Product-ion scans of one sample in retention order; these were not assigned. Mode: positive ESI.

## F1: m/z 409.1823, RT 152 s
* 407.188 -> 999
* 409.185 -> 190
* 349.182 -> 121

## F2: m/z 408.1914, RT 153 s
* 408.192 -> 999
* 349.183 -> 550
* 350.187 -> 90

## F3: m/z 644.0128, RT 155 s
* 644.010 -> 999
* 641.237 -> 171
* 642.246 -> 170
* 625.281 -> 121
* 642.299 -> 85
* 251.103 -> 82
* 362.091 -> 72
* 632.243 -> 72
* 641.309 -> 72
* 627.296 -> 71
* 295.101 -> 66
* 259.160 -> 65
* 371.160 -> 60
* 280.088 -> 57
* 423.458 -> 54
* 509.085 -> 54
* 525.335 -> 54
* 541.080 -> 52
* 446.285 -> 50
* 456.118 -> 50
* 524.203 -> 50
* 259.097 -> 49
* 302.067 -> 49
* 493.285 -> 49
* 248.057 -> 47
* 467.211 -> 47
* 596.117 -> 47
* 442.664 -> 46

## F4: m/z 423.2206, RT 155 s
* 423.220 -> 999
* 421.167 -> 411
* 377.022 -> 97
* 391.194 -> 73
* 149.009 -> 68
* 131.001 -> 54
* 167.018 -> 51
* 392.195 -> 51
* 311.952 -> 39
* 365.165 -> 33
* 381.151 -> 31
* 363.160 -> 31
* 112.993 -> 29
* 243.937 -> 28
* 227.926 -> 26
* 311.078 -> 24
* 272.786 -> 23
* 169.035 -> 21
* 247.053 -> 21
* 376.437 -> 21
* 289.991 -> 20
* 326.659 -> 19
* 305.153 -> 19
* 366.095 -> 19
* 376.686 -> 18
* 340.680 -> 18
* 349.952 -> 18
* 364.145 -> 18

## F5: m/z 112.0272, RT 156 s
* 112.028 -> 999
* 93.021 -> 935
* 99.021 -> 277
* 84.015 -> 228
* 90.015 -> 130
* 106.029 -> 101
* 75.010 -> 85
* 102.027 -> 57
* 86.977 -> 30
* 103.022 -> 29

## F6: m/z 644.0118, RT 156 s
* 644.012 -> 999
* 641.246 -> 398
* 642.244 -> 86
* 187.108 -> 77
* 419.227 -> 67
* 625.288 -> 66
* 626.292 -> 61
* 415.215 -> 60
* 549.316 -> 58
* 337.171 -> 57
* 127.044 -> 55
* 414.017 -> 54
* 448.542 -> 52
* 501.093 -> 51
* 641.189 -> 51
* 243.139 -> 50
* 291.125 -> 50
* 642.152 -> 50
* 229.121 -> 48
* 245.072 -> 47
* 426.075 -> 47
* 607.088 -> 47
* 288.031 -> 45
* 407.911 -> 45
* 322.127 -> 44
* 542.937 -> 44
* 218.115 -> 41
* 265.141 -> 41

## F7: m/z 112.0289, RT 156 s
* 112.029 -> 999
* 93.021 -> 825
* 84.016 -> 447
* 99.020 -> 368
* 75.010 -> 107
* 106.028 -> 83
* 90.016 -> 81
* 81.011 -> 64
* 102.027 -> 48
* 100.992 -> 38
* 75.048 -> 36

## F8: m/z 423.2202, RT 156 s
* 423.219 -> 999
* 421.164 -> 139
* 149.012 -> 77
* 421.236 -> 64
* 377.021 -> 58
* 131.000 -> 45
* 167.018 -> 44
* 391.191 -> 43
* 386.028 -> 42
* 185.144 -> 39
* 393.973 -> 39
* 123.117 -> 38
* 263.124 -> 36
* 331.962 -> 36
* 405.167 -> 35
* 203.985 -> 34
* 204.083 -> 34
* 117.060 -> 33
* 157.054 -> 33
* 309.955 -> 33
* 155.115 -> 32
* 288.933 -> 32
* 324.228 -> 32
* 188.035 -> 31
* 201.990 -> 31
* 292.106 -> 31
* 379.156 -> 31
* 115.042 -> 30

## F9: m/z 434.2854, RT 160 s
* 415.254 -> 999
* 133.085 -> 413
* 89.060 -> 385
* 432.279 -> 278
* 177.111 -> 216
* 416.257 -> 204
* 221.138 -> 66
* 417.260 -> 51
* 371.227 -> 38
* 134.089 -> 38

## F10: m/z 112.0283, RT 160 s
* 93.020 -> 999
* 112.028 -> 719
* 99.020 -> 482
* 84.015 -> 424
* 90.016 -> 235
* 75.011 -> 125
* 106.026 -> 43
* 93.864 -> 42
* 82.981 -> 38
* 100.987 -> 32
* 75.043 -> 30

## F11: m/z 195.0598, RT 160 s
* 112.028 -> 999
* 121.034 -> 346
* 158.041 -> 296
* 93.019 -> 139
* 167.024 -> 58
* 99.020 -> 47
* 121.066 -> 38

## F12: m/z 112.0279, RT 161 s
* 112.028 -> 999
* 93.020 -> 834
* 99.020 -> 603
* 84.016 -> 301
* 106.028 -> 195
* 90.016 -> 153
* 75.009 -> 119
* 102.025 -> 90
* 94.016 -> 51
* 83.999 -> 44
* 90.958 -> 26

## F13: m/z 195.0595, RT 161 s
* 112.027 -> 999
* 121.034 -> 301
* 93.020 -> 112
* 121.067 -> 94
* 75.010 -> 84
* 99.023 -> 81
* 149.035 -> 78
* 158.037 -> 75
* 167.021 -> 72
* 135.046 -> 71
* 149.012 -> 65
* 149.058 -> 58
* 148.994 -> 39
* 131.002 -> 38

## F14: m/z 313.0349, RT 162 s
* 313.035 -> 999
* 238.998 -> 659
* 295.022 -> 349
* 240.000 -> 255
* 212.984 -> 189
* 239.053 -> 160
* 135.123 -> 144
* 294.942 -> 134
* 164.985 -> 131
* 220.985 -> 127
* 221.993 -> 124
* 257.052 -> 121
* 131.068 -> 108
* 213.986 -> 108
* 311.178 -> 108
* 256.989 -> 104
* 267.114 -> 104
* 140.070 -> 98
* 146.978 -> 98
* 197.001 -> 98
* 207.986 -> 98
* 118.068 -> 95
* 267.288 -> 95
* 311.142 -> 95
* 230.982 -> 91
* 112.085 -> 88
* 162.987 -> 88
* 184.998 -> 88

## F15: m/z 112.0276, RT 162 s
* 93.021 -> 999
* 112.028 -> 738
* 99.020 -> 510
* 84.016 -> 408
* 102.025 -> 171
* 81.011 -> 70
* 75.010 -> 62
* 90.018 -> 59
* 103.023 -> 50

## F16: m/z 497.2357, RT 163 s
* 497.235 -> 999
* 495.242 -> 507

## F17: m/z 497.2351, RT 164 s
* 497.236 -> 999
* 495.241 -> 315
* 363.163 -> 13

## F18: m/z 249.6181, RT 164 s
* 227.103 -> 999
* 207.054 -> 496
* 205.089 -> 458
* 161.064 -> 391
* 233.069 -> 387
* 183.079 -> 226
* 163.027 -> 220
* 145.019 -> 185
* 139.052 -> 143
* 189.042 -> 120
* 181.038 -> 98
* 196.086 -> 93
* 174.074 -> 86
* 148.056 -> 71
* 225.066 -> 70
* 152.055 -> 68
* 218.099 -> 51
* 228.110 -> 48
* 162.069 -> 47
* 123.107 -> 41

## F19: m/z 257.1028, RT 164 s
* 257.103 -> 999
* 147.037 -> 737
* 160.044 -> 445
* 138.032 -> 353
* 205.011 -> 324
* 204.073 -> 297
* 182.058 -> 295
* 178.998 -> 254
* 235.087 -> 177
* 159.048 -> 150
* 249.044 -> 145
* 176.996 -> 140
* 227.089 -> 90
* 247.029 -> 78
* 248.042 -> 75
* 222.018 -> 73
* 205.091 -> 68
* 142.955 -> 63
* 207.064 -> 61
* 223.028 -> 61
* 160.990 -> 56
* 89.059 -> 55
* 116.969 -> 55
* 125.025 -> 55
* 157.146 -> 55
* 158.984 -> 55
* 241.108 -> 49
* 246.035 -> 49

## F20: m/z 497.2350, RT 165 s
* 495.241 -> 999
* 497.236 -> 653
* 437.236 -> 101

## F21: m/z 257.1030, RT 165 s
* 257.105 -> 999
* 160.046 -> 875
* 182.058 -> 848
* 147.037 -> 438
* 161.064 -> 411
* 235.087 -> 294
* 205.015 -> 277
* 227.106 -> 274
* 159.044 -> 257
* 146.041 -> 224
* 89.061 -> 214
* 196.089 -> 214
* 183.059 -> 197
* 116.955 -> 190
* 138.032 -> 170
* 207.018 -> 154
* 160.992 -> 137
* 249.039 -> 137
* 204.069 -> 130
* 149.033 -> 127
* 155.040 -> 127
* 139.048 -> 124
* 239.104 -> 124
* 250.044 -> 124
* 170.045 -> 120
* 168.038 -> 114
* 240.151 -> 114
* 148.057 -> 107

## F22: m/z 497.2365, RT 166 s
* 495.241 -> 999
* 497.238 -> 147
* 437.235 -> 127

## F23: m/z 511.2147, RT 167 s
* 509.220 -> 999
* 511.218 -> 686
* 451.214 -> 173
* 393.209 -> 68
* 123.942 -> 36
* 492.124 -> 33
* 165.053 -> 32
* 236.147 -> 31
* 468.663 -> 30

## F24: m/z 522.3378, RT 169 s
* 503.306 -> 999
* 520.333 -> 891
* 133.086 -> 479
* 89.060 -> 470
* 504.309 -> 248
* 177.111 -> 223
* 271.130 -> 137
* 221.138 -> 75
* 522.339 -> 58
* 505.312 -> 57
* 265.164 -> 44
* 134.089 -> 35
* 459.283 -> 32
* 309.190 -> 32

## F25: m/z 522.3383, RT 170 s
* 503.306 -> 999
* 520.332 -> 870
* 89.060 -> 479
* 133.085 -> 467
* 177.112 -> 226
* 504.309 -> 217
* 271.130 -> 108
* 221.138 -> 70
* 522.337 -> 52
* 505.311 -> 46
* 265.162 -> 37
* 134.089 -> 33
* 459.280 -> 33
* 87.044 -> 32

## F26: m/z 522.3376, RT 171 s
* 503.306 -> 999
* 520.332 -> 925
* 133.085 -> 499
* 89.060 -> 488
* 504.309 -> 242
* 177.111 -> 213
* 221.137 -> 74
* 505.312 -> 47
* 522.339 -> 43
* 265.165 -> 40
* 459.277 -> 34
* 309.191 -> 34
* 87.044 -> 30

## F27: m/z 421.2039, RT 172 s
* 421.204 -> 999
* 377.021 -> 35
* 167.023 -> 30
* 149.013 -> 26
* 89.061 -> 15
* 267.940 -> 14
* 181.062 -> 14
* 130.998 -> 13
* 290.933 -> 11
* 419.219 -> 11
* 86.097 -> 11
* 298.068 -> 11
* 323.341 -> 11
* 185.030 -> 10
* 151.009 -> 10
* 224.109 -> 10
* 233.961 -> 10
* 386.020 -> 10
* 412.190 -> 10
* 177.055 -> 9
* 153.087 -> 9
* 220.029 -> 9
* 283.079 -> 9
* 333.940 -> 9
* 187.094 -> 8
* 229.162 -> 8
* 329.107 -> 8
* 360.159 -> 8

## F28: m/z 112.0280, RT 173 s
* 93.021 -> 999
* 112.029 -> 890
* 99.021 -> 426
* 84.016 -> 241
* 90.016 -> 164
* 75.009 -> 63
* 97.027 -> 45
* 103.021 -> 39
* 102.028 -> 35
* 82.980 -> 31

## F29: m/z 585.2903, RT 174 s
* 585.288 -> 999
* 583.294 -> 217

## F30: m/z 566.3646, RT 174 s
* 564.360 -> 999
* 547.333 -> 658
* 133.086 -> 413
* 89.060 -> 382
* 548.335 -> 160
* 177.112 -> 157
* 293.143 -> 79
* 566.366 -> 56
* 221.138 -> 51
* 549.337 -> 43
* 87.044 -> 35

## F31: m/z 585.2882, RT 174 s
* 585.289 -> 999
* 583.295 -> 280
* 583.207 -> 12

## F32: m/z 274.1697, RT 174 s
* 89.060 -> 999
* 133.086 -> 803
* 102.066 -> 247
* 80.056 -> 243
* 124.081 -> 242
* 177.111 -> 226
* 146.090 -> 202
* 111.073 -> 90
* 199.129 -> 55
* 134.087 -> 54
* 155.101 -> 44
* 131.068 -> 43
* 239.152 -> 43
* 125.073 -> 42
* 117.089 -> 41
* 90.060 -> 38
* 95.008 -> 38
* 203.962 -> 37
* 164.102 -> 35
* 91.070 -> 34
* 120.075 -> 34
* 175.103 -> 33
* 223.133 -> 31

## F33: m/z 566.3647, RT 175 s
* 564.359 -> 999
* 547.332 -> 682
* 133.085 -> 389
* 89.060 -> 384
* 548.336 -> 166
* 177.111 -> 163
* 566.365 -> 53
* 221.137 -> 50
* 293.143 -> 38
* 549.340 -> 36
* 87.044 -> 31

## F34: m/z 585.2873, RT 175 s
* 585.288 -> 999
* 583.294 -> 910
* 525.287 -> 40

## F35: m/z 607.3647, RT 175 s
* 547.332 -> 999
* 133.086 -> 280
* 548.337 -> 239
* 89.061 -> 201
* 177.112 -> 170
* 221.139 -> 70
* 203.144 -> 41
* 134.090 -> 40
* 549.347 -> 38
* 129.056 -> 34
* 265.170 -> 34

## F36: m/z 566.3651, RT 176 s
* 564.359 -> 999
* 547.332 -> 716
* 133.086 -> 402
* 89.060 -> 396
* 548.336 -> 168
* 177.112 -> 157
* 566.363 -> 57
* 221.138 -> 44
* 549.339 -> 39

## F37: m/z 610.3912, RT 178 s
* 608.385 -> 999
* 591.359 -> 480
* 89.060 -> 337
* 133.086 -> 324
* 177.112 -> 133
* 592.362 -> 128
* 610.391 -> 69
* 87.044 -> 36
* 593.366 -> 35

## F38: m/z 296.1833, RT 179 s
* 89.060 -> 999
* 133.086 -> 703
* 177.111 -> 408
* 124.081 -> 254
* 155.099 -> 198
* 80.055 -> 190
* 102.068 -> 155
* 111.073 -> 67
* 221.136 -> 52
* 87.045 -> 48
* 164.104 -> 43
* 90.065 -> 40
* 134.090 -> 40
* 146.092 -> 38
* 199.120 -> 37
* 178.117 -> 31

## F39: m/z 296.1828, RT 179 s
* 133.085 -> 999
* 89.060 -> 926
* 177.112 -> 337
* 124.080 -> 247
* 102.068 -> 238
* 80.055 -> 181
* 155.099 -> 177
* 146.094 -> 99
* 111.072 -> 69
* 221.137 -> 66
* 90.062 -> 53
* 199.125 -> 46
* 87.044 -> 41
* 164.106 -> 38
* 134.089 -> 37

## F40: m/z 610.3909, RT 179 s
* 608.386 -> 999
* 591.359 -> 480
* 89.060 -> 334
* 133.085 -> 331
* 592.362 -> 120
* 177.112 -> 119
* 610.391 -> 60
* 87.044 -> 39
* 593.365 -> 32

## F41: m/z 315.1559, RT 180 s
* 315.156 -> 999
* 251.080 -> 101
* 293.145 -> 95
* 207.054 -> 80
* 233.069 -> 59
* 277.093 -> 44
* 145.017 -> 41
* 163.030 -> 40
* 271.129 -> 40
* 196.085 -> 40
* 189.044 -> 39
* 161.064 -> 30
* 89.060 -> 23
* 249.117 -> 20
* 227.103 -> 20
* 218.097 -> 19
* 205.088 -> 16
* 303.112 -> 12
* 152.060 -> 12
* 295.107 -> 12
* 183.076 -> 11
* 120.077 -> 9
* 139.052 -> 9
* 174.072 -> 9
* 188.106 -> 9
* 208.059 -> 9
* 284.136 -> 8
* 252.083 -> 8

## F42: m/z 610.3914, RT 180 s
* 608.386 -> 999
* 591.359 -> 470
* 133.086 -> 316
* 89.060 -> 311
* 177.112 -> 131
* 592.362 -> 121
* 610.390 -> 60
* 87.044 -> 39
* 221.138 -> 36
* 593.363 -> 31

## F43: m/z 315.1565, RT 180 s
* 315.156 -> 999
* 251.078 -> 121
* 293.146 -> 91
* 196.084 -> 64
* 207.053 -> 61
* 277.095 -> 59
* 271.132 -> 50
* 233.072 -> 40
* 189.042 -> 40
* 218.097 -> 29
* 174.072 -> 25
* 227.100 -> 22
* 240.117 -> 20
* 145.014 -> 19
* 205.090 -> 18
* 163.028 -> 18
* 161.063 -> 16
* 249.118 -> 16
* 139.051 -> 16
* 89.060 -> 15
* 272.132 -> 13
* 183.107 -> 13
* 232.123 -> 13
* 267.102 -> 13
* 182.073 -> 12
* 83.051 -> 12
* 295.108 -> 12
* 297.049 -> 12

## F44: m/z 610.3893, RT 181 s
* 608.385 -> 999
* 591.359 -> 471
* 89.060 -> 305
* 133.086 -> 298
* 177.110 -> 134
* 592.363 -> 113
* 610.393 -> 60
* 87.044 -> 41
* 221.139 -> 34

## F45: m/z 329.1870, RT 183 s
* 89.060 -> 999
* 133.085 -> 792
* 144.077 -> 608
* 166.089 -> 458
* 188.102 -> 246
* 177.110 -> 245
* 283.171 -> 83
* 210.118 -> 77
* 90.065 -> 63
* 221.132 -> 49
* 107.070 -> 47
* 131.069 -> 45
* 122.064 -> 43
* 175.094 -> 43
* 155.098 -> 39
* 265.167 -> 37
* 232.136 -> 34

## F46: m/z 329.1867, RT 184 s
* 89.060 -> 999
* 133.086 -> 636
* 166.088 -> 346
* 144.078 -> 334
* 188.102 -> 293
* 177.112 -> 265
* 210.117 -> 71
* 90.063 -> 49
* 283.173 -> 43
* 329.185 -> 43
* 134.090 -> 41
* 232.129 -> 40
* 222.141 -> 38
* 178.115 -> 30
* 221.138 -> 30

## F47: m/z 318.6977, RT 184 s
* 89.060 -> 999
* 133.085 -> 908
* 177.112 -> 394
* 124.081 -> 251
* 102.067 -> 248
* 155.099 -> 237
* 80.055 -> 229
* 146.094 -> 105
* 221.137 -> 55
* 199.125 -> 55
* 111.073 -> 51
* 87.044 -> 50
* 90.063 -> 44
* 134.088 -> 38
* 164.105 -> 36
* 107.070 -> 35
* 168.106 -> 33
* 178.117 -> 33
* 131.071 -> 32

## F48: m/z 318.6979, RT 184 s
* 89.060 -> 999
* 133.086 -> 859
* 177.111 -> 381
* 155.099 -> 238
* 102.068 -> 228
* 124.080 -> 228
* 80.055 -> 174
* 146.094 -> 118
* 221.139 -> 89
* 111.074 -> 55
* 199.124 -> 49
* 134.088 -> 45
* 87.044 -> 44
* 107.069 -> 42
* 90.063 -> 34

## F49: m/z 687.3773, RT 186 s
* 687.379 -> 999
* 685.323 -> 228
* 684.432 -> 36
* 627.327 -> 24
* 685.254 -> 22
* 685.450 -> 19
* 683.419 -> 18
* 452.701 -> 17
* 402.664 -> 15
* 377.834 -> 15
* 299.113 -> 12
* 331.182 -> 12
* 585.631 -> 12
* 537.505 -> 11
* 570.143 -> 11
* 673.251 -> 11
* 119.045 -> 10
* 235.100 -> 10
* 292.149 -> 10
* 624.900 -> 10
* 267.036 -> 10
* 466.168 -> 10
* 502.047 -> 10
* 628.314 -> 10
* 196.120 -> 10
* 83.048 -> 9
* 131.086 -> 9
* 357.090 -> 9

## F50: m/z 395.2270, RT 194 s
* 89.060 -> 999
* 133.086 -> 604
* 166.090 -> 404
* 177.112 -> 348
* 144.077 -> 253
* 188.104 -> 190
* 221.138 -> 148
* 210.117 -> 118
* 80.055 -> 115
* 155.100 -> 90
* 199.124 -> 79
* 232.132 -> 67
* 395.227 -> 60
* 265.162 -> 51
* 384.742 -> 48
* 87.044 -> 46
* 384.239 -> 45
* 90.063 -> 44
* 124.081 -> 43
* 102.068 -> 37
* 243.154 -> 37
* 254.143 -> 31
* 175.097 -> 31
* 393.210 -> 30

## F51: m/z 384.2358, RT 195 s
* 89.060 -> 999
* 133.085 -> 973
* 177.112 -> 480
* 155.098 -> 374
* 102.067 -> 216
* 124.080 -> 175
* 221.137 -> 148
* 80.055 -> 136
* 199.125 -> 101
* 146.092 -> 96
* 87.045 -> 82
* 164.104 -> 72
* 111.072 -> 63
* 168.107 -> 58
* 134.090 -> 56
* 131.070 -> 42
* 107.070 -> 39
* 265.168 -> 34

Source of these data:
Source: Homo sapiens
Instrument: maXis impact HD
Preparation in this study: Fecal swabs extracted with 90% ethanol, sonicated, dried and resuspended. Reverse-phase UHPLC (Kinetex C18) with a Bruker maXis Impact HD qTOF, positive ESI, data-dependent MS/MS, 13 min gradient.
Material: stool (fecal swab)
Method: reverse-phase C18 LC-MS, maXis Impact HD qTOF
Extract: 90% ethanol-water
Title: American Gut Phase 1 - Metabolomics
MassIVE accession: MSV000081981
